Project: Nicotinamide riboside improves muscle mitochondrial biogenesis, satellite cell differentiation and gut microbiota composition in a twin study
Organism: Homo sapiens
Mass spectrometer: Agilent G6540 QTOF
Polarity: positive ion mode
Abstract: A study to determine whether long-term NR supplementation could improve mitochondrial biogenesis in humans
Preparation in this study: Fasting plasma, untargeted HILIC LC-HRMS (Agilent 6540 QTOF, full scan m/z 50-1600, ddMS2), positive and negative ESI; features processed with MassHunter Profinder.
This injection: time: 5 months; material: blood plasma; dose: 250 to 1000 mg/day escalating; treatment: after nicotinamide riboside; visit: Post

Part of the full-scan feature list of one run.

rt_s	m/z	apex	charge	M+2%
33	138.066	4.9e3	-	-
33	289.119	4.7e3	-	-
33	193.144	3.2e3	-	-
33	178.087	2.8e3	-	-
33	198.053	4.8e4	-	-
33	181.026	2.7e4	-	-
33	225.064	1.2e4	-	-
33	363.217	1.1e4	-	-
33	197.129	9.5e3	-	-
33	370.208	6.5e3	-	-
34	593.333	1.1e4	1	-
35	595.349	8.1e3	-	-
35	294.111	4.4e3	-	-
35	442.162	4.2e3	-	-
35	114.092	2.8e6	1	-
35	227.176	3.3e5	-	-
35	69.070	6.4e3	-	-
35	79.054	5.9e3	-	-
35	96.081	5.4e3	-	-
35	776.540	3.1e3	1	-
36	220.147	7.4e3	-	-
36	210.222	6.0e3	-	-
36	195.121	3.2e3	-	-
36	222.144	2.7e3	-	-
37	583.255	1.4e4	-	-
37	349.140	3.6e3	-	-
37	158.118	2.3e3	-	-
37	284.171	1.2e4	-	-
37	333.145	1.1e4	1	-
37	267.145	8.5e3	1	-
38	460.275	1.6e4	1	-
38	228.196	4.5e3	-	-
38	146.980	4.2e3	-	-
38	402.357	2.6e3	-	-
38	585.269	2.7e4	1	7
38	584.262	2.6e4	-	-
38	665.245	2.0e4	1	11
38	144.102	1.4e4	-	-
38	144.175	8.0e3	-	-
39	874.666	9.6e3	1	-
39	876.682	9.3e3	1	-
39	166.159	7.2e3	-	-
39	878.696	6.3e3	1	-
39	872.651	5.6e3	-	-
39	184.206	3.1e3	-	-
39	900.683	2.3e3	-	-
40	818.607	2.0e5	1	-
40	816.590	3.9e4	1	-
40	100.076	3.5e4	-	-
40	854.569	2.5e4	1	-
40	848.652	2.1e4	1	-
40	850.667	1.9e4	1	19
40	862.632	1.1e4	1	-
40	847.639	8.2e3	-	-
40	228.232	7.4e3	-	-
40	844.622	7.0e3	1	-
40	794.607	7.8e5	1	-
40	834.603	7.0e5	1	-
40	766.576	5.5e5	1	-
40	792.592	3.8e5	1	-
40	832.587	2.2e5	1	-
40	790.577	1.4e5	1	-
40	830.570	6.6e4	1	-
40	764.560	4.7e4	1	-
40	130.159	4.1e4	1	-
40	858.599	1.1e4	1	-
40	860.616	9.7e3	1	-
40	857.588	8.4e3	-	-
40	1584.177	5.0e3	-	-
40	828.552	4.3e3	-	-
40	1534.154	3.5e3	-	-
41	806.569	2.5e6	1	-
41	808.584	1.5e6	1	-
41	810.601	1.2e6	1	27
41	768.590	4.0e5	1	29
41	1575.156	2.4e4	1	104
41	181.072	2.1e4	1	-
41	1550.147	2.0e4	1	78
41	1579.177	1.7e4	-	-
41	782.569	2.5e6	1	-
41	784.583	1.8e6	1	-
41	786.599	1.5e6	1	16
41	780.554	4.1e5	1	-
41	1566.143	1.6e5	1	93
41	1564.129	1.1e5	1	-
41	742.573	9.2e4	1	-
41	1592.158	9.0e4	1	59
41	1562.116	1.8e4	1	-
41	426.357	1.5e4	1	-
41	1526.140	1.3e4	1	90
41	1574.184	1.0e4	-	-
41	1524.132	7.2e3	1	-
41	428.371	4.8e3	-	-
41	716.556	4.0e3	1	-
41	740.558	4.0e3	1	-
42	758.570	6.5e6	1	-
42	1516.133	3.4e5	1	87
42	756.554	3.2e5	1	-
42	1542.144	2.1e5	1	89
42	1540.130	1.5e5	1	-
